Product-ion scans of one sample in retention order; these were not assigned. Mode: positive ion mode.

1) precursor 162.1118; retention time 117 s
60.081:84 85.024:6 102.104:27 103.050:100 104.054:2 116.135:2 134.048:7 144.109:5

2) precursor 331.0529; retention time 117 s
225.162:13 243.196:2 251.105:2 269.101:26 271.103:3 273.275:5 287.123:100 287.728:4

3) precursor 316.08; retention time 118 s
195.238:6 207.259:3 211.240:9 213.249:3 239.246:31 253.290:9 255.312:2 257.163:100 257.794:39 271.204:10

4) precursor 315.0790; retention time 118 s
136.048:3 137.160:7 138.053:6 154.136:4 155.977:3 163.124:2 181.102:2 182.060:57 183.106:2 195.082:4 211.078:5 225.112:3 239.112:16 253.218:6 256.170:7 257.139:100 258.124:5 271.132:8

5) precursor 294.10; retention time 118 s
132.131:16 133.101:8 160.090:100 161.085:66 247.163:7 248.165:11

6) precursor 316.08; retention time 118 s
136.170:17 138.169:33 154.157:26 156.145:18 163.178:9 181.202:14 183.072:18 195.111:19 207.098:9 211.124:30 213.166:11 225.143:15 239.156:100 240.127:10 253.191:31 255.205:9 258.148:31 271.163:37

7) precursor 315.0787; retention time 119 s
136.079:3 137.112:7 138.092:6 154.101:3 156.046:3 182.037:55 183.093:3 195.060:3 211.052:4 225.104:4 239.105:16 253.111:5 255.277:2 256.151:8 257.144:100 258.118:4 271.131:6

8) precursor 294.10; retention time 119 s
132.110:17 133.100:10 160.099:100 161.077:72 247.125:6 248.162:12

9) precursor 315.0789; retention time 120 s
136.076:3 137.125:6 138.078:6 153.993:4 156.027:3 182.042:56 195.038:4 211.098:5 225.124:3 239.091:17 253.136:7 256.148:7 257.127:100 258.175:4 271.107:7

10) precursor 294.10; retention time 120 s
132.111:19 133.119:11 160.095:100 161.066:94 247.117:6 248.139:17

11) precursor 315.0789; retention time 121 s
136.113:3 137.138:6 138.050:5 154.036:4 156.103:3 181.083:2 182.044:51 195.076:4 211.102:6 225.086:3 239.099:14 253.133:7 256.139:7 257.134:100 258.144:4 271.147:9

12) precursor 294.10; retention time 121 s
132.104:19 133.067:12 160.086:99 161.045:100 247.112:6 248.115:15

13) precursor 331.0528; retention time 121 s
225.149:12 269.124:28 271.049:3 273.128:2 287.122:100

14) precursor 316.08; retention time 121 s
136.160:16 138.156:34 154.119:24 156.139:17 163.181:10 183.060:18 195.114:20 207.113:8 211.106:33 213.157:9 225.123:17 239.137:100 240.154:8 253.179:32 255.225:10 256.228:43 258.155:31 271.162:36

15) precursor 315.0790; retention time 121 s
136.144:3 137.174:7 138.080:5 154.086:5 156.105:3 181.156:2 182.070:52 183.157:3 195.073:3 211.128:6 225.127:3 239.160:15 253.132:6 255.213:2 256.180:7 257.190:100 258.156:5 271.155:7

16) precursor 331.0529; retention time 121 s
225.062:12 269.064:30 271.110:3 273.128:2 287.106:100

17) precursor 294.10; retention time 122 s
132.078:18 133.080:10 160.066:100 161.045:81 247.158:6 248.149:15

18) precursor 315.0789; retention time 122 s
136.118:2 137.147:6 138.087:5 154.078:4 156.053:3 181.126:2 182.068:52 183.064:2 195.075:3 211.112:6 225.151:3 239.143:15 253.139:6 255.130:2 256.161:8 257.181:100 258.154:6 271.178:8

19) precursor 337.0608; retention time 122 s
132.051:7 138.117:7 146.074:4 160.169:4 175.104:23 178.053:5 203.123:100 204.051:73 217.122:67 221.091:14 233.114:20 235.175:4 247.152:96 248.142:5 275.135:6 279.162:66 291.106:14 293.203:15

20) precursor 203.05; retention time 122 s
88.111:45 100.090:72 105.007:17 116.067:77 125.150:41 129.125:25 130.099:10 131.157:11 132.062:22 133.135:56 143.034:77 158.077:71 159.108:21 160.134:60 172.091:85 175.109:31 185.137:100 186.041:44

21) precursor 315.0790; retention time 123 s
136.071:3 137.132:5 138.138:6 154.002:3 156.129:3 181.107:2 182.058:51 183.048:2 195.050:4 207.094:2 211.048:5 225.242:3 239.119:15 253.153:7 256.129:6 257.152:100 258.127:5 271.150:6

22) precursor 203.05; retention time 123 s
105.135:14 114.142:7 116.104:30 117.087:8 125.150:22 129.140:21 133.143:34 138.144:9 143.052:78 146.191:6 147.157:11 158.208:72 159.198:10 160.115:43 172.209:66 175.107:14 185.032:100 186.023:21

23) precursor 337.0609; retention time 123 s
132.087:7 138.151:7 146.084:5 160.106:3 175.098:24 178.079:4 203.107:100 204.035:69 217.107:66 221.120:13 233.100:20 235.164:4 247.168:91 275.148:8 279.158:64 291.138:13 293.158:12 319.199:3

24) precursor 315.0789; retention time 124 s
136.042:3 137.145:7 138.047:7 154.036:4 156.042:3 181.124:3 182.004:60 183.023:2 195.052:3 211.066:5 225.069:3 239.098:19 253.106:8 256.125:7 257.141:100 258.091:6 271.104:8

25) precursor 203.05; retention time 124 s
88.080:31 100.067:23 105.015:12 125.161:23 126.155:6 132.101:10 133.142:14 143.028:61 146.063:4 157.161:5 158.179:32 160.084:27 171.130:10 172.126:45 175.095:17 185.091:100 186.114:36 188.108:5

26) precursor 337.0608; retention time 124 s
132.026:7 138.068:6 146.039:4 175.050:23 178.017:4 203.065:100 204.001:71 213.047:3 217.067:63 221.074:12 233.042:19 235.101:4 247.070:88 275.082:7 279.100:65 291.098:13 293.129:11 319.128:3

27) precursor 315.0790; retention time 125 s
136.088:3 137.160:7 138.068:5 154.040:4 156.094:3 181.094:3 182.053:57 195.089:3 211.126:6 225.126:3 239.146:16 253.176:7 255.182:2 256.177:8 257.153:100 258.136:5 271.197:8

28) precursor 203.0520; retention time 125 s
83.064:14 88.039:43 105.144:16 116.148:50 117.130:14 133.151:30 143.126:95 157.202:14 158.086:30 159.158:11 160.103:46 161.133:17 165.196:9 167.200:15 171.062:14 172.199:73 185.163:100 186.079:18

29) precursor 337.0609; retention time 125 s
132.061:7 138.113:8 146.072:4 160.069:4 175.096:22 178.108:4 203.111:100 204.032:75 217.081:64 221.113:13 233.099:22 235.110:4 247.139:99 275.154:8 277.137:3 279.148:68 291.120:13 293.132:12

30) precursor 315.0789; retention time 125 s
136.088:3 137.132:6 138.066:5 154.030:4 156.017:3 181.138:3 182.060:57 195.099:3 211.077:5 225.096:4 239.121:17 253.138:7 256.167:6 257.123:100 258.087:5 271.172:7

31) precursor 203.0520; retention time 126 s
100.130:34 113.088:5 116.159:39 117.124:11 118.042:9 125.118:10 143.112:100 145.102:12 147.132:8 157.190:7 158.160:39 159.121:18 171.084:7 172.162:68 175.115:46 185.087:43 186.094:41 188.150:8

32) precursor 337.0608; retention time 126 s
132.063:7 138.107:7 146.052:5 160.083:4 175.088:21 178.051:4 203.098:100 204.029:67 213.185:3 217.090:65 221.116:12 233.107:20 247.129:91 275.165:7 277.111:3 279.153:61 291.122:13 293.125:11

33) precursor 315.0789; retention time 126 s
136.045:3 138.086:7 154.018:4 156.095:3 181.143:2 182.077:61 183.125:3 195.066:4 207.126:2 211.088:5 225.103:3 239.118:17 253.231:7 256.161:7 257.132:100 258.137:5 271.161:7

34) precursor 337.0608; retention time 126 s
132.060:7 138.071:6 146.048:4 175.076:22 178.073:3 203.100:100 204.028:68 213.113:3 217.058:62 221.093:10 233.106:20 247.104:91 248.097:3 275.164:7 279.128:61 291.096:15 293.147:12 319.140:3

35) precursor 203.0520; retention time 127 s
70.041:15 88.089:35 115.123:12 116.155:41 125.031:20 126.095:29 130.155:14 133.175:17 143.017:73 150.129:12 158.111:44 159.082:16 160.126:17 171.111:21 172.126:38 175.160:18 185.096:100 186.151:28

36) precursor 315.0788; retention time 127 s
136.075:3 137.137:7 138.076:6 154.000:4 156.065:3 182.040:55 195.092:3 211.077:5 225.193:4 239.138:20 253.128:8 255.124:2 256.133:7 257.155:100 258.113:5 271.151:9

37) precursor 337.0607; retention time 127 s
132.091:7 138.083:7 146.038:4 160.066:3 175.064:23 178.022:4 203.085:100 204.004:67 217.046:65 221.085:11 233.095:19 247.114:90 275.122:7 277.095:3 279.117:62 291.125:15 293.156:12 319.169:3

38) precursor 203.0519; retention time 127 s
89.927:4 105.085:8 130.140:7 133.168:12 140.172:4 143.036:90 158.168:61 159.198:22 160.188:25 167.050:4 171.104:12 172.192:62 173.185:8 174.128:4 175.159:48 185.193:100 186.024:31 187.095:5

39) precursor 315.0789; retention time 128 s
136.103:3 137.182:6 138.087:6 154.084:5 156.053:3 182.062:56 183.095:3 195.097:3 207.075:2 211.101:4 225.172:3 239.145:16 253.148:6 255.149:2 256.182:7 257.198:100 258.158:6 271.188:8

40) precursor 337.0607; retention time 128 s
132.059:7 138.089:6 146.043:4 160.080:4 175.097:21 178.043:4 203.100:100 204.022:70 217.093:64 221.118:12 233.110:20 235.135:4 247.111:96 275.127:7 279.111:68 291.104:14 293.144:13 319.119:3

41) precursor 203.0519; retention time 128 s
100.117:28 105.121:9 113.116:10 116.003:37 118.116:10 126.134:10 133.123:17 143.029:67 146.103:24 157.194:10 158.181:41 159.156:19 160.076:30 161.151:18 172.200:54 175.140:22 185.083:100 186.182:32

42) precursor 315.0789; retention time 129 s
136.049:3 137.145:8 138.063:6 154.042:3 156.108:3 181.091:2 182.024:53 195.053:4 211.154:5 225.179:3 239.112:18 253.240:6 256.179:6 257.134:100 258.132:4 271.166:6

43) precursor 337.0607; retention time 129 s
132.087:8 138.123:7 146.047:4 175.083:22 178.097:4 203.101:100 204.056:72 213.222:3 217.110:67 221.101:13 233.091:20 235.133:3 247.113:94 275.177:8 277.154:3 279.114:64 291.090:15 293.147:12

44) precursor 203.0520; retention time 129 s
100.127:26 113.075:9 115.145:16 116.156:46 125.139:13 131.101:9 142.964:63 146.099:8 157.159:19 158.091:46 159.130:20 160.183:25 171.095:10 172.174:73 175.098:24 185.106:100 186.105:19 188.076:8

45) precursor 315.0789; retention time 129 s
136.156:3 137.143:6 138.078:6 154.041:4 156.051:4 181.126:3 182.057:59 195.063:4 211.190:5 225.146:3 239.108:17 253.115:6 256.119:7 257.130:100 258.129:4 271.148:8

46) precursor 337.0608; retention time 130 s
132.049:8 138.091:6 146.043:4 160.067:3 175.079:23 178.032:4 203.117:100 204.011:71 213.074:3 217.056:66 221.093:12 233.082:19 247.064:91 248.029:3 275.127:6 279.154:66 291.112:15 293.128:12

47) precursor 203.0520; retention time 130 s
88.073:41 115.149:33 116.086:24 117.133:14 126.171:13 133.113:24 143.024:86 144.151:7 147.071:6 156.950:22 158.191:50 159.025:19 160.068:26 172.168:62 175.085:30 185.140:100 186.111:24 188.117:8

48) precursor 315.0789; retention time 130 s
136.055:2 137.132:6 138.046:5 154.015:4 156.054:3 181.148:3 182.032:53 195.035:3 211.048:5 213.080:2 225.089:3 239.077:16 253.131:7 256.195:7 257.136:100 258.144:6 271.160:8

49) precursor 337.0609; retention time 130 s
132.040:8 138.091:7 146.026:4 160.065:3 175.067:21 177.978:4 203.091:100 204.023:69 217.070:66 221.090:12 233.091:22 235.077:3 247.068:89 275.173:6 277.069:3 279.098:60 291.098:15 293.131:13

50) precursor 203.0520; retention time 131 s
88.111:35 105.042:13 115.057:14 116.053:47 117.032:14 126.153:21 130.096:14 133.170:13 143.043:100 158.162:29 159.143:18 160.045:56 161.135:23 167.193:10 172.172:72 175.117:20 185.161:99 186.105:25

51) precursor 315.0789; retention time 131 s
136.081:3 137.116:7 138.095:6 154.041:3 156.018:2 163.112:3 182.066:54 183.034:2 195.049:3 211.101:6 225.087:4 239.112:17 253.160:7 255.115:3 256.206:7 257.125:100 258.088:5 271.249:7

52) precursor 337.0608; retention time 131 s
132.089:7 138.095:7 146.058:4 160.166:3 175.081:21 178.089:4 203.126:100 204.061:73 217.116:67 221.112:11 233.140:19 235.180:3 247.158:95 275.168:7 277.134:3 279.169:64 291.130:14 293.212:11

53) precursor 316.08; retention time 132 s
138.166:32 154.117:24 156.123:16 163.176:9 168.155:8 183.070:14 195.095:19 207.128:8 211.123:29 213.143:9 225.159:15 239.125:100 240.122:8 253.190:34 255.214:11 256.273:44 258.132:23 271.108:35

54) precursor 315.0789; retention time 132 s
136.058:3 137.131:6 138.065:7 154.091:4 156.036:3 182.060:59 183.130:2 195.036:4 207.066:3 211.070:5 225.107:4 239.112:18 253.137:7 255.153:2 256.186:7 257.141:100 258.139:4 271.230:7

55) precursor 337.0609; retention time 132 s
132.049:7 138.067:6 146.057:4 160.083:3 175.065:22 178.029:4 203.110:100 204.033:72 217.087:62 221.101:12 233.113:21 235.111:3 247.124:99 275.149:8 277.118:3 279.120:66 291.107:15 293.130:13

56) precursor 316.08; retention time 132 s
136.160:18 138.179:35 154.105:23 156.137:17 163.177:9 168.113:9 181.212:12 183.082:17 195.095:19 207.134:9 211.123:31 213.143:11 225.143:17 239.147:100 253.194:34 255.164:9 258.136:29 271.175:39

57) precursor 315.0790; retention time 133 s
136.047:3 137.095:7 138.041:6 154.014:4 156.000:3 181.128:2 182.032:58 183.089:2 195.015:3 211.078:5 225.078:3 239.080:16 253.117:7 256.142:6 257.138:100 258.104:5 271.144:7

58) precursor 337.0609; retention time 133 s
132.057:8 138.107:6 146.062:4 160.146:3 175.103:24 178.031:4 203.125:100 204.043:69 217.080:65 221.123:13 233.095:22 247.146:92 261.151:3 275.189:5 277.103:3 279.142:62 291.128:14 293.156:12

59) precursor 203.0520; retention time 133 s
100.134:30 105.032:9 113.137:10 116.133:37 125.157:18 129.143:42 130.158:12 132.162:10 137.068:8 143.076:100 157.156:16 159.077:28 160.142:54 172.081:53 173.223:8 175.054:38 185.072:95 186.071:25

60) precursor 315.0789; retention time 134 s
136.036:4 137.123:6 138.052:5 154.097:5 155.990:4 182.066:60 183.053:3 195.060:4 211.045:6 225.093:4 239.122:17 253.175:8 255.104:3 256.121:6 257.159:100 258.111:6 271.141:8

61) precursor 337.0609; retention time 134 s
132.100:8 138.122:6 146.101:4 175.114:24 178.169:5 203.134:100 204.060:75 217.108:66 221.142:13 233.147:21 235.135:4 247.135:97 275.178:7 277.161:4 279.205:67 291.171:15 293.188:14 319.152:4

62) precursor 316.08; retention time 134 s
138.168:31 154.122:22 156.132:16 168.134:8 181.175:12 183.087:12 195.085:19 207.102:7 211.111:29 213.116:9 225.141:16 239.118:100 240.120:8 253.187:33 255.162:10 256.208:37 258.143:21 271.149:34

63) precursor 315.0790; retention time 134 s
136.064:3 137.153:6 138.052:6 154.038:3 156.101:3 163.188:2 181.127:3 182.037:55 195.058:4 211.090:4 225.169:3 239.101:17 253.137:8 255.144:3 256.167:7 257.162:100 258.241:6 271.175:7

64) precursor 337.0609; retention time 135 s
132.063:7 138.107:7 146.050:4 160.152:3 175.100:23 178.095:5 203.108:100 204.034:72 217.105:67 221.117:13 233.119:20 235.146:3 247.146:95 275.110:8 279.158:66 291.103:19 293.186:13 319.145:3

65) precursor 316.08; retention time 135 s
154.180:22 156.181:16 168.189:7 183.131:14 195.143:19 199.141:4 207.198:8 211.160:29 212.161:4 213.193:9 225.196:14 239.199:100 240.188:7 253.241:32 255.259:10 258.212:24 271.170:33 297.194:5

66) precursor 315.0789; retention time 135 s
136.074:3 137.162:7 138.106:5 154.064:4 156.043:3 181.132:2 182.066:58 183.089:2 195.150:4 211.111:6 225.209:3 239.132:18 253.179:6 255.143:3 256.179:6 257.182:100 258.159:4 271.221:8

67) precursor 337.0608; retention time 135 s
132.051:8 138.081:7 146.094:4 160.065:4 175.079:25 178.054:4 203.134:100 204.044:74 217.087:68 221.096:12 233.111:22 235.180:3 247.123:100 275.146:7 277.115:3 279.122:65 291.127:17 293.164:13

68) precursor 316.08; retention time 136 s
138.169:34 154.152:22 156.155:18 163.209:9 168.151:7 181.204:13 183.133:16 195.129:18 207.147:9 211.157:32 213.155:9 225.171:16 239.179:100 240.165:9 253.204:34 255.218:10 258.143:36 271.187:35

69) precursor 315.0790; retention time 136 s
136.029:3 137.112:6 138.057:6 154.008:5 156.014:3 181.092:2 182.037:54 183.058:3 195.130:3 211.071:5 225.158:3 239.065:16 253.119:7 255.081:2 256.102:6 257.135:100 258.097:5 271.136:6

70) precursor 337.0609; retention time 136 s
132.046:7 138.081:7 146.025:4 160.034:4 175.069:23 178.044:4 203.099:100 204.021:70 217.074:65 221.082:11 233.078:19 235.072:3 247.108:90 275.105:8 279.115:66 291.093:15 293.145:11 319.105:3

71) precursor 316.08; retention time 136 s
124.168:5 138.160:32 154.119:23 156.156:17 163.180:9 168.144:7 183.074:13 195.127:19 207.107:8 211.107:31 213.131:9 225.127:16 239.137:100 240.139:6 253.176:34 255.215:9 258.154:22 271.131:35

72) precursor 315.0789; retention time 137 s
136.094:3 137.163:7 138.104:6 154.042:3 156.122:3 181.172:3 182.070:56 195.138:3 211.108:6 225.112:3 239.130:16 253.174:7 255.159:2 256.176:6 257.149:100 258.158:5 271.205:7

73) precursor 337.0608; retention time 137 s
132.060:8 138.137:6 146.042:4 160.088:3 175.091:23 178.073:4 203.100:100 204.046:69 217.104:63 221.108:12 233.112:21 235.149:3 247.122:96 275.138:7 277.096:3 279.130:63 291.105:17 293.167:13

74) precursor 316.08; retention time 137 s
136.182:17 138.161:32 154.145:23 156.170:15 163.203:8 168.173:8 181.186:12 183.085:13 195.096:19 207.142:9 211.121:30 213.164:9 225.193:15 239.130:100 253.212:34 255.156:9 258.145:25 271.142:36

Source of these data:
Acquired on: LTQ Orbitrap Velos (Thermo Scientific)
Preparation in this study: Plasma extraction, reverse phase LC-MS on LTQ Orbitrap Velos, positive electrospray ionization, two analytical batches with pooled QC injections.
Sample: run type: pooled QC
Project: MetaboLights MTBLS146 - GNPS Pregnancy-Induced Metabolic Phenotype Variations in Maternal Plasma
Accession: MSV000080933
